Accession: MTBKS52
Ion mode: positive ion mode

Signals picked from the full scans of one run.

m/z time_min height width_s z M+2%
182.990 11.26 2.3e1 7 - -
258.898 11.26 6.1e0 4 - -
143.963 11.27 2.4e1 5 - -
241.884 11.27 2.0e1 4 - -
632.188 11.27 1.2e1 3 - -
236.951 11.27 5.1e0 4 - -
147.965 11.28 4.1e0 3 - -
213.892 11.28 4.1e0 5 - -
505.260 11.29 1.7e1 7 - -
112.517 11.29 1.7e1 10 - -
111.985 11.29 1.3e1 2 - -
102.013 11.29 4.8e0 6 - -
488.251 11.30 1.6e1 7 - -
110.525 11.31 8.1e0 3 - -
102.090 11.31 7.1e0 4 - -
313.894 11.31 9.1e0 3 - -
153.990 11.31 9.1e0 7 - -
355.291 11.31 6.1e0 4 - -
110.517 11.31 5.1e0 6 - -
469.243 11.32 3.3e1 6 - -
117.964 11.32 9.1e0 6 - -
636.190 11.32 6.1e0 4 - -
153.124 11.32 2.0e0 5 - -
337.268 11.33 1.1e1 4 - -
100.958 11.33 4.1e0 3 - -
126.959 11.34 7.1e0 4 - -
565.192 11.34 3.0e0 5 - -
102.516 11.34 2.0e0 4 - -
130.966 11.35 2.6e1 7 - -
145.954 11.35 1.8e1 7 - -
470.250 11.35 7.1e0 3 - -
469.096 11.35 6.1e0 5 - -
101.011 11.36 8.1e0 6 - -
102.138 11.36 2.0e0 5 - -
313.907 11.36 7.1e0 5 - -
160.987 11.36 5.3e0 3 - -
104.110 11.36 3.0e0 3 - -
579.295 11.37 3.2e1 5 - -
522.351 11.37 3.0e1 5 - -
112.958 11.37 1.1e1 7 - -
